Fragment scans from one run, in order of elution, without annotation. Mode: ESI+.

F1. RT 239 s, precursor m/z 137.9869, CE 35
Major, >25%: 78.949 / 114.970
Minor, <25%: 96.960 / 137.986 / 81.069 / 95.085 / 55.934 / 65.038

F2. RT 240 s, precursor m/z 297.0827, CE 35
Major, >25%: 73.046 / 91.057
Minor, <25%: 283.030 / 266.999 / 281.050 / 225.043 / 265.019 / 81.070 / 93.020 / 61.010 / 156.925 / 256.197 / 239.293 / 69.956

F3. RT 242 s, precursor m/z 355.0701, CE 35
Major, >25%: 73.047 / 91.057
Minor, <25%: 74.046 / 92.057 / 286.009 / 74.050 / 92.060 / 269.978 / 285.009 / 61.010 / 62.989 / 75.026

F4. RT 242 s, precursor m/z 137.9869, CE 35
Major, >25%: 78.949 / 114.970
Minor, <25%: 96.960 / 137.986 / 81.070 / 95.085 / 55.054

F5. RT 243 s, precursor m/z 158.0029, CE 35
Major, >25%: 78.997 / 97.007 / 106.992
Minor, <25%: 125.002 / 60.986 / 54.947 / 80.945 / 111.968 / 116.966 / 70.941 / 55.934 / 98.955 / 79.949 / 70.065 / 57.070 / 115.969 / 102.091 / 95.085

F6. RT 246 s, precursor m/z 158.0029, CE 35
Major, >25%: 78.997 / 97.007 / 106.992
Minor, <25%: 125.002 / 60.986 / 80.945 / 54.947 / 111.968 / 116.966 / 70.942 / 79.949 / 55.934 / 98.955 / 115.970 / 43.018 / 57.070 / 41.038 / 67.054

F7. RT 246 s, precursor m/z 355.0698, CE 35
Major, >25%: 73.047 / 91.057
Minor, <25%: 74.046 / 286.010 / 92.057 / 74.050 / 92.060 / 269.978 / 285.009 / 61.010 / 75.026 / 268.978 / 287.005 / 75.043

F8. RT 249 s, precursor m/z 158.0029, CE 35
Major, >25%: 78.997 / 97.007 / 106.992
Minor, <25%: 60.986 / 125.002 / 80.945 / 54.947 / 111.968 / 70.941 / 116.966 / 55.934 / 88.952 / 63.002 / 43.018 / 115.970 / 98.955 / 79.949 / 70.065

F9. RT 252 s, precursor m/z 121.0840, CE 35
Major, >25%: 105.061 / 96.052 / 93.061 / 97.055
Minor, <25%: 78.042 / 79.045 / 46.915 / 95.076

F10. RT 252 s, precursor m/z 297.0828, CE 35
Major, >25%: 73.047 / 91.057 / 283.030 / 281.050
Minor, <25%: 266.998 / 225.042 / 225.838 / 220.192

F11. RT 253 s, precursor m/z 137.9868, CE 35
Major, >25%: 114.970 / 78.949
Minor, <25%: 137.986 / 96.960 / 81.070 / 95.085 / 67.054 / 79.054 / 61.947 / 41.038 / 65.038

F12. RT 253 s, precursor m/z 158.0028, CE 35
Major, >25%: 78.997 / 97.007 / 106.992
Minor, <25%: 60.986 / 125.002 / 80.945 / 54.947 / 111.968 / 116.966 / 70.941 / 55.934 / 98.955 / 115.970 / 43.018 / 79.949 / 41.038 / 63.002 / 55.054

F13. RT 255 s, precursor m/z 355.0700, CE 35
Major, >25%: 73.047 / 91.057
Minor, <25%: 74.046 / 92.057 / 286.010 / 74.050 / 92.060 / 269.979 / 285.009 / 61.010 / 75.026 / 268.977 / 75.043 / 62.990

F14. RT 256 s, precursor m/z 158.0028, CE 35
Major, >25%: 78.997 / 97.007 / 106.992
Minor, <25%: 60.986 / 125.002 / 54.947 / 80.945 / 111.968 / 116.966 / 70.942 / 55.934 / 79.949 / 98.955 / 63.002 / 70.065 / 139.982 / 43.018 / 72.937

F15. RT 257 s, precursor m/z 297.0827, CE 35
Major, >25%: 73.047 / 91.057 / 283.030 / 281.051 / 266.998
Minor, <25%: 225.043 / 227.022 / 79.870 / 123.138 / 47.975 / 238.867

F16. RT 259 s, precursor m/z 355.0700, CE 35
Major, >25%: 73.047 / 91.057
Minor, <25%: 74.046 / 286.010 / 74.050 / 92.060 / 92.057 / 285.010 / 269.977 / 75.026 / 75.043 / 61.010 / 62.989 / 176.794 / 275.144 / 185.868 / 298.807

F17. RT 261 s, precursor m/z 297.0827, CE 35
Major, >25%: 73.047 / 91.057 / 281.051
Minor, <25%: 283.030 / 266.999 / 225.042 / 265.020 / 227.022 / 125.975 / 68.927

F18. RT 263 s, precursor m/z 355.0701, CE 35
Major, >25%: 73.047 / 91.057
Minor, <25%: 74.046 / 92.057 / 286.010 / 74.050 / 92.060 / 269.978 / 285.010 / 61.010 / 268.977 / 75.026

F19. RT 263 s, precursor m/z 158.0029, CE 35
Major, >25%: 78.997 / 97.007 / 106.992
Minor, <25%: 125.002 / 60.986 / 80.945 / 111.968 / 54.947 / 116.966 / 70.942 / 79.949 / 55.934 / 98.955 / 43.018 / 63.002 / 115.970 / 139.982 / 88.952

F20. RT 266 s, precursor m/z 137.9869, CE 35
Major, >25%: 78.949 / 114.970
Minor, <25%: 96.960 / 137.986 / 81.070 / 95.085 / 67.054

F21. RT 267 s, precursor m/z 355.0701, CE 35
Major, >25%: 73.047 / 91.057
Minor, <25%: 74.046 / 92.057 / 286.009 / 74.050 / 92.060 / 269.978 / 285.009 / 268.977 / 61.010 / 75.026 / 75.044

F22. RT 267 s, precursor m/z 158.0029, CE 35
Major, >25%: 78.997 / 97.007 / 106.992
Minor, <25%: 60.986 / 125.002 / 80.945 / 111.968 / 54.947 / 116.966 / 70.941 / 79.949 / 63.002 / 98.955 / 55.934 / 115.970 / 43.018 / 70.065 / 88.952

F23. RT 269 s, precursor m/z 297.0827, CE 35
Major, >25%: 73.047 / 91.057 / 281.051 / 283.030
Minor, <25%: 266.998 / 225.042 / 265.019 / 75.026 / 232.765 / 145.100 / 210.810 / 186.110 / 227.022

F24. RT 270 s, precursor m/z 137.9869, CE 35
Major, >25%: 78.949 / 114.970
Minor, <25%: 96.960 / 137.987 / 81.070 / 95.085 / 65.038

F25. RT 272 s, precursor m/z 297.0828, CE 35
Major, >25%: 73.047 / 91.057 / 281.050
Minor, <25%: 283.030 / 266.999 / 225.042 / 265.019 / 61.010 / 70.877 / 57.069 / 49.992

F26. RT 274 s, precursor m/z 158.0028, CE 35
Major, >25%: 78.997 / 97.007 / 106.992
Minor, <25%: 60.986 / 80.945 / 54.947 / 125.002 / 116.966 / 111.968 / 70.942 / 79.949 / 98.955 / 55.934 / 63.002 / 139.982 / 43.018 / 55.054 / 115.970

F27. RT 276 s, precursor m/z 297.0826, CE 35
Major, >25%: 73.046 / 91.057
Minor, <25%: 266.999 / 281.050 / 283.030 / 225.043 / 235.154 / 95.085 / 164.924 / 147.131

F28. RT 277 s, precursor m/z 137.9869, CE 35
Major, >25%: 78.949 / 114.970
Minor, <25%: 96.960 / 137.986 / 81.070 / 95.085 / 67.054 / 61.947

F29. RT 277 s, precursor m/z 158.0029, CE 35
Major, >25%: 97.007 / 78.997 / 125.002
Minor, <25%: 106.992 / 116.966 / 60.986 / 80.945 / 70.941 / 111.968 / 54.947 / 115.970 / 79.949 / 55.934 / 43.018 / 55.054 / 72.937

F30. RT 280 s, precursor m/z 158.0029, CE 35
Major, >25%: 78.997 / 97.007 / 106.992
Minor, <25%: 125.002 / 60.986 / 80.945 / 54.947 / 116.966 / 70.941 / 111.968 / 79.949 / 55.934 / 115.970 / 88.952 / 98.955 / 43.018 / 41.038 / 95.085

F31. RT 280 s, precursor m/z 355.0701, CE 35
Major, >25%: 73.047 / 91.057
Minor, <25%: 286.010 / 74.046 / 92.057 / 92.060 / 74.050 / 285.009 / 269.978 / 268.978 / 93.054 / 75.026 / 62.989 / 93.037 / 152.807

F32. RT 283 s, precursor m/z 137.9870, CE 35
Major, >25%: 78.949 / 114.970
Minor, <25%: 96.960 / 137.987 / 81.070 / 95.085 / 67.054

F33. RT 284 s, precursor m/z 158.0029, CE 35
Major, >25%: 78.997 / 97.007 / 106.992
Minor, <25%: 125.002 / 60.986 / 80.945 / 54.947 / 111.968 / 116.966 / 70.941 / 55.934 / 79.949 / 98.955 / 115.969 / 72.937 / 139.982 / 70.065 / 63.002

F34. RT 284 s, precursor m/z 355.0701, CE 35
Major, >25%: 91.057 / 73.047
Minor, <25%: 92.057 / 74.046 / 286.009 / 92.060 / 74.050 / 285.009 / 269.978 / 75.026 / 61.010 / 268.978 / 93.054 / 93.036 / 79.021 / 75.043

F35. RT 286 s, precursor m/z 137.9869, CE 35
Major, >25%: 114.970 / 78.949
Minor, <25%: 96.960 / 137.986 / 81.070 / 67.054 / 95.085 / 65.038 / 82.073

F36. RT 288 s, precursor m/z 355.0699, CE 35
Major, >25%: 73.047 / 91.057
Minor, <25%: 74.046 / 286.009 / 74.050 / 92.057 / 92.060 / 285.009 / 269.978 / 61.010 / 268.977 / 75.026

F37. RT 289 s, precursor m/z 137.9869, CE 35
Major, >25%: 78.949 / 114.970
Minor, <25%: 96.960 / 137.986 / 81.070 / 95.085 / 61.947

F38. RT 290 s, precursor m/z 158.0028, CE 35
Major, >25%: 97.007 / 78.997 / 125.002
Minor, <25%: 106.992 / 60.986 / 116.966 / 70.942 / 80.945 / 54.947 / 111.968 / 115.970 / 55.934 / 43.018 / 79.949 / 72.937

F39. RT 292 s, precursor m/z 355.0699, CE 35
Major, >25%: 73.047 / 91.057
Minor, <25%: 74.046 / 286.010 / 74.050 / 92.057 / 92.060 / 269.978 / 285.008 / 61.010 / 268.978 / 75.043 / 348.694

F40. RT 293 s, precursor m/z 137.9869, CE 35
Major, >25%: 78.949 / 114.970
Minor, <25%: 96.960 / 137.986 / 81.070 / 95.085

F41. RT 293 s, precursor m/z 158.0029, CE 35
Major, >25%: 78.997 / 97.007 / 106.992
Minor, <25%: 60.986 / 125.002 / 80.945 / 54.947 / 116.966 / 111.968 / 70.941 / 63.002 / 79.949 / 115.970 / 55.934 / 98.955 / 72.937 / 42.034 / 67.054

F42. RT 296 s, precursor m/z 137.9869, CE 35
Major, >25%: 78.949 / 114.970
Minor, <25%: 96.960 / 137.987 / 81.070 / 95.085 / 55.934 / 82.073

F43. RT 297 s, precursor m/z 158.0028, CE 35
Major, >25%: 78.997 / 97.007 / 106.992
Minor, <25%: 60.986 / 125.002 / 80.945 / 116.966 / 54.947 / 70.942 / 111.968 / 55.934 / 98.955 / 79.949 / 63.002 / 139.982 / 57.070 / 56.965 / 43.018

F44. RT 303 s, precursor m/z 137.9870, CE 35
Major, >25%: 114.970 / 78.949
Minor, <25%: 137.986 / 96.960 / 81.070 / 95.085 / 55.934 / 67.054

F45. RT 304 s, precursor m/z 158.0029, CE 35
Major, >25%: 78.997 / 97.007 / 106.992
Minor, <25%: 60.986 / 125.002 / 80.945 / 116.966 / 111.968 / 54.947 / 55.934 / 63.002 / 98.955 / 70.941 / 79.949 / 67.054 / 70.065 / 95.085 / 72.937

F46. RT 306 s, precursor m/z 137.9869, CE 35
Major, >25%: 78.949 / 114.970
Minor, <25%: 96.960 / 137.986 / 81.069 / 55.934 / 95.085

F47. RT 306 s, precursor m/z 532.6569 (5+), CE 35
Major, >25%: 604.802 / 605.052 / 604.552 / 217.082 / 245.077 / 587.043 / 532.657 / 587.294 / 586.792 / 605.303
Minor, <25%: 110.071 / 181.061 / 587.544 / 662.383 / 605.554 / 691.356 / 199.071 / 529.456

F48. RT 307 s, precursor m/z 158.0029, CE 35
Major, >25%: 78.997 / 97.007 / 106.992
Minor, <25%: 60.986 / 125.002 / 80.945 / 116.966 / 55.934 / 63.002 / 54.947 / 98.955 / 79.949 / 75.935 / 111.968 / 139.982 / 70.942 / 72.937

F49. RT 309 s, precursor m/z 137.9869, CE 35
Major, >25%: 114.970 / 78.949
Minor, <25%: 96.960 / 137.986 / 55.934 / 81.069 / 95.085 / 110.060

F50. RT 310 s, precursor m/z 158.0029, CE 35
Major, >25%: 78.997 / 97.007 / 106.992
Minor, <25%: 125.002 / 60.986 / 80.945 / 116.966 / 63.002 / 75.935 / 70.065 / 111.968 / 55.934 / 98.955 / 43.018 / 56.965 / 95.085 / 70.942 / 54.947

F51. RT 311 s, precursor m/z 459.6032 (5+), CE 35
Major, >25%: 110.071 / 592.937 / 456.200 / 593.271 / 149.615 / 456.000 / 149.605 / 175.089 / 149.625 / 593.605 / 616.951 / 459.602 / 501.904 / 456.401 / 573.930 / 447.153 / 217.081 / 616.616

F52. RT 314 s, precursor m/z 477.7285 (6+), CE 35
Major, >25%: 475.060 / 474.893 / 586.792 / 587.042 / 477.727 / 572.787 / 587.294 / 474.725 / 110.071 / 662.381 / 447.154 / 572.536 / 475.560 / 518.769 / 587.544 / 475.395 / 604.801 / 550.779

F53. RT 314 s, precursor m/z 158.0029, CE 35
Major, >25%: 97.007 / 78.997 / 125.002
Minor, <25%: 106.992 / 60.986 / 116.966 / 113.029 / 80.945 / 75.935 / 55.934 / 112.021

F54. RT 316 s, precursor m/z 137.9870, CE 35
Major, >25%: 78.949 / 114.971
Minor, <25%: 96.960 / 137.986 / 55.934 / 81.069

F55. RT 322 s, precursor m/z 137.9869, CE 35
Major, >25%: 78.949 / 114.970
Minor, <25%: 96.960 / 137.986 / 55.934 / 81.070 / 79.054

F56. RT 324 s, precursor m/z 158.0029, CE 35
Major, >25%: 78.997 / 97.007 / 106.992
Minor, <25%: 60.986 / 125.002 / 80.945 / 116.966 / 75.935 / 55.934 / 63.002 / 95.085 / 58.065 / 70.065 / 72.937 / 56.965 / 54.947 / 139.982

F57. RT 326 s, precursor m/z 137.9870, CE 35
Major, >25%: 78.949 / 114.970 / 96.960
Minor, <25%: 137.986 / 55.934 / 81.070 / 124.966

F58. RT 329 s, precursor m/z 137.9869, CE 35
Major, >25%: 78.949 / 114.970
Minor, <25%: 96.960 / 55.934 / 137.986 / 81.069 / 95.085 / 109.052 / 43.018 / 67.054 / 61.928 / 55.054 / 70.949

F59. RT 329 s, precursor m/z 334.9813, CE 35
Major, >25%: 204.013 / 250.018 / 134.060 / 311.965
Minor, <25%: 232.008 / 329.976 / 108.044 / 232.055 / 135.063 / 214.045 / 248.002 / 217.175 / 78.113 / 76.015 / 160.899 / 134.094 / 161.989

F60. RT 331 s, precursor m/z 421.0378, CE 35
Major, >25%: 287.985 / 208.028
Minor, <25%: 269.974 / 226.039 / 305.995 / 97.991 / 206.012 / 116.002 / 190.017 / 421.037 / 134.060 / 224.023

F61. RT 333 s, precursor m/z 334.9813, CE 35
Major, >25%: 250.018 / 204.013 / 329.975
Minor, <25%: 232.055 / 311.965 / 134.060 / 232.008 / 108.044 / 278.064 / 95.962 / 88.937 / 66.094 / 262.138 / 294.089

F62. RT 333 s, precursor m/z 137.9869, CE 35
Major, >25%: 78.949 / 114.970
Minor, <25%: 96.960 / 55.934 / 137.986 / 81.069 / 95.085 / 110.060 / 42.034

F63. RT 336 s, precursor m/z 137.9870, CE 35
Major, >25%: 114.970 / 78.949
Minor, <25%: 55.934 / 137.986 / 96.960 / 81.070 / 95.085 / 110.060 / 61.947 / 41.038

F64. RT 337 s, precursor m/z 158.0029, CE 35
Major, >25%: 78.997 / 97.007 / 106.992
Minor, <25%: 60.986 / 125.002 / 80.945 / 70.065 / 75.935 / 63.002 / 56.965 / 116.966 / 41.038 / 55.934 / 43.018 / 46.029

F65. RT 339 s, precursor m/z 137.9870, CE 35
Major, >25%: 78.949 / 114.970
Minor, <25%: 96.960 / 55.934 / 137.986 / 81.070 / 95.085 / 67.054 / 61.947

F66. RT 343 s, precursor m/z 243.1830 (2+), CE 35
Major, >25%: 102.091 / 243.183 / 123.117
Minor, <25%: 302.196 / 81.070 / 62.060 / 84.081 / 103.094 / 128.107 / 95.085 / 149.615

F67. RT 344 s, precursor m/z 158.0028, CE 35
Major, >25%: 78.997 / 97.007 / 106.992 / 60.986 / 125.002
Minor, <25%: 80.945 / 75.935 / 116.966 / 130.065 / 56.965 / 63.002 / 55.934 / 43.018 / 70.065 / 98.956 / 81.930 / 42.034

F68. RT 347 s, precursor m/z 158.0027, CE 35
Major, >25%: 97.007 / 78.997 / 125.002
Minor, <25%: 106.992 / 130.065 / 60.986 / 116.966 / 80.945 / 120.023 / 75.935 / 103.054 / 56.965 / 95.085

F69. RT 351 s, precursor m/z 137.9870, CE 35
Major, >25%: 78.949 / 114.970 / 55.934
Minor, <25%: 96.960 / 137.986 / 81.070 / 95.085 / 65.038 / 67.054 / 79.054 / 92.057 / 110.060

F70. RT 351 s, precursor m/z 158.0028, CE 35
Major, >25%: 78.997 / 97.007 / 106.992
Minor, <25%: 125.002 / 60.986 / 75.935 / 80.945 / 63.002 / 116.966 / 95.085 / 70.065 / 56.965 / 55.934 / 41.038 / 93.945 / 67.054 / 116.961 / 57.070

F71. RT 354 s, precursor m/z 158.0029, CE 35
Major, >25%: 97.007 / 78.997 / 125.002
Minor, <25%: 106.992 / 60.986 / 116.966 / 56.965 / 80.945 / 75.935 / 120.023 / 55.934 / 95.085 / 93.946

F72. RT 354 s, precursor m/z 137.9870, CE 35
Major, >25%: 78.949 / 114.971 / 55.934
Minor, <25%: 96.960 / 137.986 / 81.070 / 95.085 / 110.060 / 65.038 / 67.054 / 92.057 / 42.034 / 58.046 / 93.060

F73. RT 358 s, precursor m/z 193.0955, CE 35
Major, >25%: 126.091 / 171.094 / 166.055 / 50.898

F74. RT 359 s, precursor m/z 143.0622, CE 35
Major, >25%: 125.051 / 143.061 / 126.058
Minor, <25%: 98.027 / 71.016 / 99.035 / 78.997 / 97.007 / 98.040 / 120.023 / 56.965 / 60.986

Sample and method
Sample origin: Homo sapiens
Acquired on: Thermo Orbitrap Fusion Lumos Tribrid
Sample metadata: material: bone marrow serum; treatment: CD19 CAR T cell therapy; method: reversed-phase positive; clinical group: leukemia, short-term responder to CD19 CAR T therapy; time: day 28 after CAR T infusion; sample source: Bone marrow serum
Dataset: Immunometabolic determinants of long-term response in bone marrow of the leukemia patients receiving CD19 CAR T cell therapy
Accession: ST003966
